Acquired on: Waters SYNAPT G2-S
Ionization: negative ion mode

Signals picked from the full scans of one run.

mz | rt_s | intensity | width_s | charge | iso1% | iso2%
596.223 | 404 | 6.4e2 | 6 | - | - | -
1032.524 | 404 | 4.7e2 | 14 | - | - | -
648.242 | 406 | 2.9e3 | 7 | 1 | 40 | -
257.082 | 406 | 2.1e3 | 5 | - | - | -
638.296 | 406 | 1.1e3 | 3 | - | - | -
163.034 | 406 | 8.3e2 | 10 | - | - | -
387.237 | 406 | 5.1e2 | 6 | - | - | -
802.556 | 406 | 4.7e2 | 8 | - | - | -
531.297 | 407 | 1.8e3 | 6 | - | - | -
587.403 | 407 | 1.1e3 | 5 | - | - | -
296.617 | 407 | 1.1e3 | 15 | - | - | -
629.295 | 407 | 1.0e3 | 4 | 1 | 55 | -
1049.539 | 408 | 2.4e3 | 5 | - | - | -
530.278 | 408 | 2.1e3 | 5 | - | - | -
718.244 | 408 | 1.7e3 | 4 | - | - | -
543.262 | 408 | 1.2e3 | 5 | - | - | -
316.120 | 408 | 4.8e2 | 7 | - | - | -
545.276 | 409 | 1.4e3 | 4 | - | - | -
295.608 | 409 | 9.2e2 | 5 | - | - | -
516.485 | 410 | 3.4e3 | 5 | - | - | -
1067.529 | 410 | 2.1e3 | 5 | 1 | 51 | 34
1011.563 | 410 | 1.3e3 | 4 | - | - | -
482.258 | 410 | 7.2e2 | 7 | - | - | -
513.234 | 410 | 6.8e2 | 7 | - | - | -
517.030 | 411 | 2.6e3 | 4 | - | - | -
592.261 | 411 | 1.5e3 | 5 | - | - | -
544.266 | 411 | 8.2e2 | 10 | - | - | -
614.207 | 411 | 7.8e2 | 7 | - | - | -
513.369 | 411 | 7.6e2 | 5 | - | - | -
450.322 | 411 | 5.9e2 | 4 | - | - | -
291.090 | 412 | 1.7e3 | 5 | - | - | -
1187.529 | 414 | 2.4e3 | 3 | - | - | -
572.243 | 414 | 2.1e3 | 4 | - | - | -
598.239 | 414 | 1.2e3 | 7 | 1 | 48 | -
574.239 | 414 | 8.6e2 | 4 | - | - | -
666.226 | 414 | 8.4e2 | 4 | - | - | -
718.244 | 415 | 4.2e3 | 6 | 1 | 40 | -
423.275 | 415 | 2.8e3 | 4 | - | - | -
786.233 | 415 | 2.3e3 | 6 | - | - | -
828.425 | 415 | 1.5e3 | 4 | - | - | -
472.238 | 415 | 1.2e3 | 5 | 1 | 29 | -
644.240 | 415 | 1.2e3 | 6 | - | - | -
524.128 | 415 | 9.5e2 | 4 | - | - | -
854.218 | 415 | 9.0e2 | 3 | - | - | -
491.261 | 415 | 8.2e2 | 14 | - | - | -
494.217 | 415 | 6.7e2 | 10 | - | - | -
626.299 | 415 | 6.5e2 | 4 | - | - | -
287.612 | 415 | 5.7e2 | 20 | - | - | -
839.501 | 415 | 5.0e2 | 7 | - | - | -
780.214 | 415 | 4.9e2 | 7 | - | - | -
507.204 | 418 | 3.0e3 | 5 | 1 | 39 | -
578.239 | 418 | 2.4e3 | 4 | - | - | -
580.255 | 418 | 1.2e3 | 5 | - | - | -
663.335 | 418 | 1.1e3 | 10 | 1 | 61 | -
471.217 | 418 | 1.1e3 | 6 | - | - | -
550.285 | 418 | 7.5e2 | 7 | - | - | -
440.212 | 418 | 6.2e2 | 7 | - | - | -
413.278 | 418 | 5.3e2 | 7 | - | - | -
731.325 | 418 | 5.0e2 | 6 | - | - | -
528.301 | 419 | 1.7e3 | 5 | - | - | -
632.247 | 419 | 1.5e3 | 5 | - | - | -
397.061 | 419 | 1.5e3 | 5 | - | - | -
634.264 | 419 | 1.5e3 | 6 | 1 | 27 | -
700.233 | 419 | 9.3e2 | 5 | - | - | -
702.247 | 419 | 8.6e2 | 5 | - | - | -
1033.542 | 419 | 7.8e2 | 8 | - | - | -
508.273 | 419 | 7.2e2 | 5 | - | - | -
768.222 | 419 | 6.8e2 | 6 | - | - | -
725.353 | 419 | 5.0e2 | 8 | - | - | -
547.294 | 420 | 2.9e3 | 6 | - | - | -
429.182 | 420 | 7.2e2 | 4 | - | - | -
577.304 | 420 | 6.6e2 | 5 | - | - | -
505.203 | 421 | 4.7e3 | 4 | - | - | -
531.299 | 421 | 3.9e3 | 7 | 1 | 35 | -
715.330 | 421 | 2.6e3 | 3 | - | - | -
573.190 | 421 | 2.6e3 | 4 | - | - | -
329.173 | 421 | 1.8e3 | 4 | - | - | -
641.177 | 421 | 1.8e3 | 4 | - | - | -
906.498 | 421 | 1.8e3 | 4 | - | - | -
487.273 | 421 | 1.7e3 | 4 | - | - | -
351.218 | 421 | 1.6e3 | 4 | - | - | -
453.181 | 421 | 1.4e3 | 4 | - | - | -
829.429 | 421 | 1.4e3 | 4 | 1 | 37 | -
471.311 | 421 | 1.2e3 | 3 | - | - | -
663.357 | 421 | 1.2e3 | 7 | 2 | 52 | -
325.202 | 421 | 1.1e3 | 4 | - | - | -
669.466 | 421 | 9.8e2 | 15 | - | - | -
481.242 | 421 | 9.2e2 | 3 | - | - | -
333.207 | 421 | 8.8e2 | 4 | - | - | -
549.305 | 421 | 7.6e2 | 6 | - | - | -
521.167 | 421 | 6.6e2 | 4 | - | - | -
329.114 | 421 | 6.1e2 | 9 | - | - | -
599.288 | 421 | 6.1e2 | 10 | - | - | -
527.185 | 421 | 5.3e2 | 5 | - | - | -
651.298 | 422 | 2.2e3 | 4 | 1 | 29 | -
562.243 | 422 | 9.6e2 | 9 | - | - | -
559.294 | 423 | 2.3e3 | 7 | - | - | -
622.304 | 423 | 1.9e3 | 4 | - | - | -
515.242 | 423 | 1.9e3 | 8 | 1 | 31 | -
545.314 | 423 | 1.5e3 | 3 | - | - | -
677.350 | 423 | 1.0e3 | 6 | - | - | -
171.103 | 423 | 1.0e3 | 5 | - | - | -
786.237 | 423 | 5.3e2 | 9 | - | - | -
239.091 | 423 | 4.6e2 | 5 | - | - | -
342.062 | 424 | 2.5e3 | 8 | 1 | 18 | -
799.373 | 424 | 2.2e3 | 6 | - | - | -
753.368 | 424 | 1.5e3 | 3 | - | - | -
274.075 | 424 | 1.4e3 | 8 | - | - | -
570.310 | 424 | 1.3e3 | 6 | 1 | 54 | -
552.298 | 424 | 9.1e2 | 7 | 1 | 39 | -
500.300 | 424 | 4.4e2 | 11 | - | - | -
645.192 | 425 | 4.6e3 | 4 | 1 | 22 | -
713.180 | 425 | 1.7e3 | 4 | 1 | 33 | -
543.262 | 425 | 1.5e3 | 6 | 1 | 41 | 29
413.217 | 425 | 1.0e3 | 4 | - | - | -
639.177 | 425 | 8.2e2 | 3 | - | - | -
597.270 | 425 | 7.9e2 | 6 | - | - | -
781.165 | 425 | 5.3e2 | 5 | - | - | -
629.297 | 426 | 3.9e3 | 10 | 1 | 32 | 15
697.283 | 426 | 8.9e2 | 9 | - | - | -
499.271 | 426 | 8.2e2 | 7 | - | - | -
503.336 | 426 | 6.1e2 | 9 | - | - | -
543.301 | 426 | 4.5e2 | 12 | - | - | -
467.191 | 427 | 1.8e3 | 4 | - | - | -
596.287 | 427 | 1.4e3 | 5 | - | - | -
469.226 | 427 | 1.1e3 | 7 | - | - | -
230.085 | 427 | 7.8e2 | 7 | - | - | -
335.101 | 427 | 7.7e2 | 6 | - | - | -
184.045 | 427 | 7.5e2 | 6 | - | - | -
313.120 | 427 | 7.3e2 | 8 | - | - | -
881.606 | 427 | 5.9e2 | 8 | - | - | -
167.976 | 427 | 5.7e2 | 3 | - | - | -
583.256 | 428 | 3.1e3 | 9 | 1 | 32 | -
485.257 | 428 | 2.7e3 | 5 | - | - | -
559.268 | 428 | 2.1e3 | 10 | 1 | 49 | -
715.329 | 428 | 2.0e3 | 5 | - | - | -
701.372 | 428 | 1.7e3 | 7 | 1 | 48 | -
624.317 | 428 | 1.1e3 | 7 | - | - | -
489.175 | 428 | 8.3e2 | 6 | - | - | -
651.247 | 428 | 8.1e2 | 9 | - | - | -
337.038 | 428 | 6.3e2 | 24 | - | - | -
481.314 | 428 | 5.4e2 | 10 | - | - | -
569.306 | 428 | 5.2e2 | 12 | - | - | -
174.956 | 430 | 2.5e3 | 45 | - | - | -
475.268 | 430 | 1.1e3 | 5 | - | - | -
489.231 | 430 | 9.5e2 | 6 | - | - | -
289.109 | 430 | 4.7e2 | 8 | - | - | -
407.280 | 431 | 4.1e3 | 5 | 1 | 26 | -
637.318 | 431 | 1.6e3 | 5 | - | - | -
600.279 | 431 | 1.4e3 | 7 | 1 | 34 | -
555.292 | 431 | 9.3e2 | 8 | 1 | 38 | -
411.239 | 431 | 8.2e2 | 10 | - | - | -
538.320 | 431 | 7.2e2 | 6 | - | - | -
568.326 | 431 | 6.6e2 | 15 | - | - | -
649.358 | 432 | 1.8e3 | 4 | - | - | -
361.202 | 432 | 1.3e3 | 4 | - | - | -
546.283 | 432 | 9.9e2 | 4 | 1 | 57 | -
567.261 | 432 | 8.9e2 | 4 | - | - | -
242.943 | 432 | 8.4e2 | 13 | - | - | -
661.324 | 432 | 8.1e2 | 5 | 1 | 43 | -
608.285 | 432 | 7.4e2 | 6 | - | - | -
387.237 | 432 | 6.3e2 | 7 | - | - | -
568.266 | 432 | 6.3e2 | 8 | - | - | -
429.188 | 432 | 6.0e2 | 6 | - | - | -
483.272 | 432 | 5.9e2 | 10 | - | - | -
437.215 | 433 | 4.1e3 | 7 | 1 | 24 | -
603.295 | 433 | 2.5e3 | 7 | 1 | 29 | -
527.267 | 433 | 2.1e3 | 5 | 1 | 22 | -
729.370 | 433 | 1.9e3 | 9 | 1 | 40 | -
517.316 | 433 | 1.1e3 | 5 | - | - | -
519.330 | 433 | 1.1e3 | 5 | - | - | -
351.217 | 433 | 9.8e2 | 5 | - | - | -
130.966 | 433 | 9.0e2 | 45 | - | - | -
481.317 | 433 | 8.8e2 | 5 | - | - | -
505.202 | 433 | 7.5e2 | 10 | 1 | 35 | -
587.320 | 433 | 7.3e2 | 5 | - | - | -
452.182 | 433 | 7.2e2 | 6 | - | - | -
633.408 | 434 | 4.6e3 | 3 | 1 | 33 | -
566.314 | 434 | 1.5e3 | 4 | 1 | 56 | -
587.403 | 434 | 1.3e3 | 4 | - | - | -
454.226 | 434 | 6.2e2 | 5 | 1 | 48 | -
541.282 | 434 | 5.8e2 | 10 | - | - | -
384.935 | 434 | 5.5e2 | 11 | - | - | -
378.918 | 434 | 5.4e2 | 6 | - | - | -
585.270 | 435 | 3.9e3 | 4 | 1 | 26 | 15
413.217 | 435 | 2.5e3 | 4 | - | - | -
653.256 | 435 | 8.5e2 | 4 | - | - | -
661.358 | 436 | 4.8e3 | 6 | 1 | 46 | -
647.322 | 436 | 2.7e3 | 7 | 1 | 42 | 15
614.207 | 436 | 2.0e3 | 10 | 1 | 33 | -
645.328 | 436 | 1.9e3 | 4 | 1 | 33 | -
508.274 | 436 | 1.2e3 | 5 | - | - | -
297.618 | 436 | 6.7e2 | 19 | - | - | -
713.318 | 436 | 4.8e2 | 3 | - | - | -
702.250 | 437 | 3.8e3 | 6 | 1 | 40 | 12
462.286 | 437 | 2.5e3 | 8 | - | - | -
770.239 | 437 | 2.1e3 | 6 | 1 | 35 | -
545.314 | 437 | 1.7e3 | 11 | 1 | 31 | -
556.248 | 437 | 1.1e3 | 6 | - | - | -
610.303 | 437 | 1.1e3 | 6 | - | - | -
